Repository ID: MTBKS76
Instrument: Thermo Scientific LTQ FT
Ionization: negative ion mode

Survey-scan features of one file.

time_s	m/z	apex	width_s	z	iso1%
4453	771.504	2.4e3	711	-	-
4453	760.483	1.9e3	59	1	40
4453	849.510	8.1e2	66	-	-
4464	353.201	8.9e2	17	-	-
4464	839.504	8.2e2	87	-	-
4478	796.515	8.3e2	309	1	50
4488	945.470	7.9e2	292	-	-
4502	988.636	1.1e3	126	-	-
4509	162.954	1.4e3	140	-	-
4513	987.632	2.1e3	129	-	-
4513	807.504	1.8e3	196	-	-
4513	767.536	9.7e2	132	-	-
4516	564.333	2.3e3	56	-	-
4516	658.412	1.7e3	49	-	-
4520	980.467	8.5e2	178	-	-
4523	808.508	7.4e2	112	-	-
4527	565.336	7.5e2	52	-	-
4534	806.500	3.7e3	203	-	-
4534	958.488	7.7e2	175	-	-
4537	751.380	8.0e3	14	1	38
4541	1068.812	7.9e2	147	-	-
4544	704.454	2.4e3	49	1	46
4548	874.488	8.2e2	150	-	-
4551	756.573	1.0e3	389	-	-
4562	679.548	1.4e3	391	-	-
4562	791.536	8.1e2	70	-	-
4562	1345.097	8.0e2	196	-	-
4569	677.553	3.4e3	474	-	-
4569	985.617	2.9e3	63	1	58
4572	863.546	6.5e3	461	1	55
4576	293.180	9.8e2	17	-	-
4579	861.548	8.4e3	495	-	-
4579	957.585	1.1e3	59	-	-
4610	992.693	8.6e2	161	-	-
4617	712.496	5.4e3	315	1	43
4621	991.692	2.2e3	325	-	-
4621	865.545	1.6e3	412	-	-
4621	734.480	1.1e3	109	1	44
4628	797.546	1.5e3	95	1	52
4631	862.551	5.1e3	464	-	-
4631	990.689	3.0e3	336	-	-
4631	989.648	1.4e3	133	-	-
4631	687.554	8.3e2	28	-	-
4642	737.401	1.9e3	18	-	-
4653	748.517	9.9e2	70	1	43
4660	1284.696	1.4e3	38	1	80
4660	932.512	1.4e3	60	1	53
4660	909.528	8.4e2	46	1	73
4663	1155.555	8.2e3	38	1	67
4663	971.558	4.4e3	38	1	54
4663	675.364	1.8e3	31	1	35
4663	1117.565	1.8e3	34	1	61
4663	1039.548	9.2e2	38	1	45
4667	758.547	9.6e3	60	1	43
4667	1223.544	1.6e3	38	1	63
4667	998.577	1.1e3	31	1	49
4667	657.352	1.0e3	34	1	44
4670	712.541	8.0e3	60	1	44
4674	608.428	1.1e3	63	1	32
4684	607.424	2.9e3	59	-	-
4695	621.440	3.6e3	59	1	39
4695	962.611	1.2e3	60	-	-
4695	207.060	1.1e3	130	-	-
4698	913.595	3.6e3	56	1	50
4698	1028.593	2.6e3	56	1	33
4698	678.556	1.7e3	426	-	-
4698	795.405	9.3e2	56	1	46
4705	1133.569	2.5e3	56	1	62
4705	949.572	1.7e3	53	1	54
4705	1095.578	7.9e2	56	1	62
4709	1027.590	4.6e3	60	-	-
4709	701.543	1.8e3	273	-	-
4712	765.560	1.5e3	336	-	-
4716	826.564	1.8e3	129	-	-
4730	689.587	5.7e3	357	-	-
4730	690.581	1.5e3	297	-	-
4733	866.546	8.1e2	363	-	-
4747	659.550	1.8e3	370	1	51
4754	702.541	1.2e3	370	-	-
4758	973.573	2.5e3	45	1	52
4761	1157.569	3.8e3	49	1	69
4761	1286.709	8.5e2	42	1	70
4765	1051.591	9.6e3	45	1	53
4765	937.596	5.8e3	49	1	54
4765	1225.559	9.2e2	45	1	74
4765	1041.562	7.3e2	42	-	-
4768	1119.580	1.5e3	42	1	52
4772	993.498	2.6e3	49	1	52
4775	1053.602	2.5e3	52	-	-
4775	809.503	1.5e3	49	1	59
4778	887.520	2.6e3	45	1	56
4778	1161.576	1.1e3	59	1	50
4778	773.526	8.1e2	45	1	49
4789	939.608	1.6e3	59	1	48
4789	944.466	1.0e3	32	1	48
4793	986.619	6.5e3	52	1	34
4793	641.576	4.4e3	311	1	47
4793	838.490	1.6e3	32	-	-
4796	728.528	6.9e3	996	1	48
4796	837.488	1.8e3	25	-	-
